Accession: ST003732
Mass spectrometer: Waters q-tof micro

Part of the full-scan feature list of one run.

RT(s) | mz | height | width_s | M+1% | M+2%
250 | 790.541 | 1.7e5 | 3 | 52 | 20
250 | 764.524 | 1.3e5 | 2 | 48 | -
250 | 863.568 | 1.4e4 | 6 | 47 | 17
250 | 887.567 | 1.1e5 | 3 | 51 | 17
250 | 904.594 | 5.5e4 | 3 | 54 | 16
250 | 603.536 | 3.7e4 | 6 | 46 | 12
250 | 653.553 | 1.6e4 | 3 | 52 | 15
250 | 627.536 | 2.4e5 | 3 | 45 | 11
250 | 706.541 | 2.5e6 | 3 | 39 | 10
250 | 706.812 | 5.2e4 | 1 | 1 | -
251 | 706.966 | 2.7e4 | 2 | - | -
251 | 725.559 | 2.7e4 | 5 | 46 | 11
251 | 703.577 | 4.0e6 | 3 | 46 | 11
251 | 703.846 | 1.1e5 | 2 | - | -
251 | 184.074 | 7.0e4 | 4 | - | -
251 | 704.002 | 5.5e4 | 2 | 7 | -
251 | 704.073 | 2.0e4 | 2 | - | -
251 | 704.212 | 1.7e4 | 2 | 23 | -
252 | 722.514 | 3.3e4 | 3 | 45 | 12
253 | 782.572 | 9.5e5 | 3 | 46 | 12
254 | 732.556 | 4.4e6 | 9 | 52 | 13
254 | 732.831 | 1.5e5 | 3 | - | -
254 | 732.989 | 7.0e4 | 2 | 18 | -
254 | 733.064 | 3.5e4 | 2 | 5 | -
254 | 734.353 | 2.0e4 | 2 | - | -
254 | 808.587 | 6.8e5 | 5 | 48 | 14
254 | 834.603 | 1.6e5 | 5 | 51 | 15
255 | 729.593 | 2.2e4 | 3 | 49 | 15
255 | 758.572 | 3.6e6 | 9 | 51 | 13
255 | 758.851 | 9.3e4 | 3 | - | -
255 | 759.012 | 4.5e4 | 2 | 11 | -
255 | 759.086 | 1.7e4 | 2 | - | -
255 | 759.230 | 1.3e4 | 2 | - | -
256 | 790.572 | 1.0e5 | 3 | 50 | -
256 | 749.534 | 2.6e4 | 3 | 46 | 13
256 | 577.520 | 1.7e5 | 3 | 41 | 9
256 | 816.589 | 3.3e4 | 3 | 52 | 15
256 | 518.493 | 2.2e4 | 3 | 42 | 10
256 | 780.556 | 5.3e4 | 7 | - | -
257 | 781.559 | 2.4e4 | 8 | - | -
257 | 754.539 | 5.4e4 | 7 | 47 | -
259 | 820.588 | 1.5e4 | 3 | 58 | 49
260 | 759.012 | 3.3e4 | 3 | - | -
261 | 784.588 | 1.8e6 | 5 | 46 | 12
261 | 784.872 | 1.7e4 | 2 | - | -
262 | 740.525 | 2.8e5 | 3 | 44 | 15
262 | 599.505 | 1.8e4 | 3 | 48 | 10
262 | 762.516 | 1.1e4 | 3 | - | -
262 | 792.585 | 4.9e5 | 3 | 48 | 14
262 | 818.608 | 9.4e4 | 3 | 54 | 17
263 | 770.571 | 2.1e4 | 5 | 44 | -
263 | 766.541 | 5.7e5 | 4 | 45 | 13
263 | 690.509 | 9.9e4 | 3 | 44 | 11
263 | 742.572 | 1.6e4 | 6 | 45 | -
263 | 538.521 | 1.3e4 | 3 | 37 | -
263 | 700.575 | 7.7e4 | 3 | 45 | 11
263 | 682.564 | 7.5e4 | 3 | 50 | 12
263 | 625.521 | 2.6e4 | 4 | 45 | 19
263 | 520.511 | 1.5e4 | 2 | 45 | 8
263 | 720.556 | 1.2e5 | 3 | 42 | 18
264 | 808.588 | 2.2e5 | 4 | 49 | -
264 | 860.620 | 3.3e4 | 4 | 58 | 21
264 | 788.528 | 1.8e4 | 4 | - | -
264 | 796.588 | 5.4e4 | 4 | 48 | 14
264 | 716.531 | 2.3e5 | 3 | 44 | -
264 | 575.506 | 1.7e4 | 3 | 34 | -
264 | 730.580 | 1.1e4 | 3 | 38 | -
265 | 889.584 | 1.7e4 | 3 | 56 | 17
265 | 629.553 | 4.1e4 | 3 | 44 | 13
265 | 727.576 | 2.8e4 | 3 | 52 | -
265 | 607.511 | 1.3e4 | 3 | - | -
266 | 705.593 | 1.6e6 | 3 | 41 | 10
266 | 748.531 | 7.7e5 | 3 | 44 | 12
266 | 770.514 | 2.1e4 | 3 | 48 | 10
266 | 705.863 | 1.3e4 | 1 | - | -
266 | 774.546 | 1.3e5 | 4 | 50 | 15
266 | 364.263 | 1.2e4 | 3 | 21 | -
267 | 804.563 | 1.2e4 | 3 | - | -
267 | 886.634 | 1.1e4 | 5 | 55 | 18
267 | 792.590 | 2.4e5 | 3 | 49 | -
267 | 766.573 | 3.7e5 | 2 | 46 | -
267 | 690.535 | 7.7e4 | 2 | 41 | -
267 | 778.542 | 2.4e4 | 3 | 50 | -
268 | 806.570 | 3.2e4 | 3 | 51 | -
269 | 810.603 | 7.0e5 | 4 | 48 | 14
269 | 720.556 | 9.5e5 | 3 | 40 | 10
269 | 860.619 | 2.5e4 | 3 | 57 | 18
269 | 848.616 | 1.3e4 | 3 | 50 | 17
270 | 742.541 | 1.5e5 | 5 | 46 | 14
270 | 822.603 | 4.1e4 | 3 | 55 | 17
271 | 796.589 | 6.2e4 | 2 | 49 | -
271 | 746.572 | 2.0e6 | 3 | 43 | 11
271 | 746.848 | 2.7e4 | 1 | - | -
272 | 766.543 | 1.4e5 | 3 | 48 | -
272 | 772.588 | 7.9e5 | 5 | 45 | 12
273 | 692.561 | 5.4e5 | 2 | 40 | 10
273 | 714.543 | 1.5e4 | 2 | 45 | -
273 | 794.608 | 7.2e5 | 3 | 49 | 14
273 | 820.624 | 7.3e4 | 3 | 52 | -
274 | 768.592 | 1.3e6 | 2 | 46 | 12
274 | 790.574 | 3.7e4 | 3 | 51 | -
274 | 816.590 | 2.2e4 | 3 | 51 | -
274 | 655.568 | 2.3e4 | 3 | 45 | 11
275 | 792.562 | 4.3e4 | 4 | - | -
275 | 740.559 | 3.1e4 | 2 | 46 | -
275 | 860.620 | 5.4e4 | 3 | 56 | -
275 | 717.562 | 2.3e4 | 3 | - | -
275 | 718.577 | 1.2e6 | 3 | 40 | -
275 | 721.581 | 2.6e4 | 3 | 13 | -
275 | 832.585 | 2.5e4 | 3 | 58 | -
276 | 702.590 | 1.6e4 | 2 | 53 | 19
276 | 856.587 | 1.2e4 | 2 | 61 | -
276 | 810.604 | 9.4e5 | 5 | 47 | 14
276 | 629.552 | 5.9e4 | 3 | 46 | 11
276 | 889.584 | 1.9e4 | 3 | 55 | 19
276 | 834.604 | 5.2e5 | 2 | 52 | -
276 | 762.543 | 1.1e4 | 4 | 49 | -
277 | 776.562 | 8.2e4 | 4 | 52 | 14
277 | 750.546 | 7.9e5 | 3 | 45 | 12
277 | 772.517 | 1.1e4 | 5 | 53 | -
277 | 609.526 | 1.5e4 | 3 | 49 | -
278 | 836.619 | 4.9e5 | 4 | 49 | 14
278 | 484.284 | 1.7e4 | 3 | 29 | 7
278 | 724.530 | 1.0e6 | 3 | 42 | 11
278 | 364.263 | 3.0e4 | 3 | 21 | 3
278 | 583.511 | 2.2e4 | 3 | 46 | 11
278 | 361.275 | 1.2e4 | 3 | 21 | -
278 | 746.505 | 1.6e4 | 4 | 51 | -
279 | 780.563 | 3.5e4 | 3 | 45 | -
279 | 754.542 | 7.1e4 | 3 | 47 | -
279 | 784.588 | 3.0e5 | 5 | 48 | -
279 | 798.604 | 9.8e4 | 6 | 49 | 15
280 | 674.514 | 4.4e4 | 3 | 39 | 10
280 | 704.530 | 4.1e4 | 3 | 42 | 11
280 | 700.531 | 1.8e4 | 5 | 45 | 13
280 | 806.574 | 1.5e4 | 4 | - | -
281 | 792.584 | 3.7e4 | 3 | 52 | -
281 | 718.578 | 7.2e5 | 3 | - | -
281 | 744.593 | 4.1e5 | 4 | 45 | -
281 | 730.543 | 4.6e4 | 4 | 49 | -
281 | 747.587 | 2.1e4 | 2 | 31 | -
281 | 770.606 | 5.3e4 | 5 | 48 | -
281 | 740.560 | 3.8e4 | 3 | 45 | -
281 | 766.574 | 2.6e4 | 3 | 45 | -
282 | 756.552 | 2.5e4 | 3 | - | -
283 | 663.456 | 2.3e4 | 9 | 50 | 13
283 | 762.537 | 1.4e4 | 2 | 70 | -
283 | 769.586 | 3.3e4 | 3 | - | -
283 | 752.560 | 6.7e4 | 3 | 48 | -
283 | 820.622 | 4.7e4 | 2 | 51 | 25
283 | 818.574 | 2.6e4 | 2 | 54 | -
283 | 726.545 | 4.9e4 | 2 | 44 | 14
283 | 706.577 | 2.2e4 | 3 | - | -
284 | 605.552 | 5.4e4 | 3 | 42 | 10
284 | 814.540 | 3.0e4 | 2 | 52 | 20
284 | 824.618 | 2.0e4 | 4 | 54 | -
284 | 865.584 | 1.6e4 | 3 | 48 | -
284 | 792.556 | 8.6e5 | 2 | 47 | 20
284 | 651.536 | 2.5e4 | 2 | 48 | 19
284 | 862.635 | 3.0e4 | 6 | 52 | 19
285 | 704.556 | 1.3e4 | 2 | 28 | -
285 | 768.561 | 4.5e4 | 3 | 52 | 20
286 | 756.555 | 2.5e4 | 3 | 47 | -
287 | 734.573 | 3.2e6 | 3 | 45 | 11
287 | 734.849 | 7.8e4 | 2 | - | -
287 | 735.007 | 3.6e4 | 2 | 9 | -
287 | 184.074 | 2.9e4 | 6 | - | -
287 | 735.078 | 1.2e4 | 1 | - | -
287 | 810.604 | 2.4e5 | 3 | 50 | -
288 | 760.590 | 5.1e6 | 7 | 62 | 17
288 | 760.869 | 2.2e5 | 5 | - | -
288 | 761.031 | 1.1e5 | 5 | 23 | 1
288 | 761.109 | 6.3e4 | 4 | 9 | -
288 | 762.409 | 3.9e4 | 3 | - | -
288 | 762.240 | 2.4e4 | 2 | - | -
288 | 761.400 | 1.4e4 | 2 | 119 | -
289 | 764.597 | 2.9e4 | 6 | - | -
289 | 731.609 | 3.6e4 | 4 | - | -
289 | 663.456 | 1.2e5 | 3 | 46 | 12
289 | 770.608 | 4.4e4 | 6 | - | -
290 | 786.605 | 3.3e6 | 5 | 51 | 14
290 | 520.511 | 8.9e4 | 2 | 38 | 7
290 | 786.890 | 7.5e4 | 3 | - | -
290 | 787.054 | 3.2e4 | 3 | - | -
290 | 818.611 | 1.6e4 | 3 | 53 | -
290 | 538.522 | 1.4e4 | 2 | 39 | -
290 | 750.547 | 6.4e4 | 3 | 50 | -
291 | 776.562 | 1.1e4 | 4 | - | -
291 | 706.577 | 7.2e4 | 3 | 45 | 11
292 | 782.573 | 6.2e4 | 12 | 46 | -
292 | 808.587 | 5.9e4 | 5 | 49 | -
292 | 794.604 | 1.1e5 | 1 | 52 | -
292 | 732.593 | 1.0e5 | 4 | 45 | -
292 | 758.608 | 2.2e4 | 3 | 48 | -
292 | 771.613 | 2.0e4 | 6 | - | -
293 | 812.619 | 5.3e5 | 5 | 48 | 14
293 | 834.602 | 1.9e4 | 3 | 51 | -
293 | 726.546 | 3.8e4 | 2 | 43 | 16
293 | 796.617 | 3.8e4 | 3 | - | -
294 | 764.567 | 2.2e4 | 3 | 45 | -
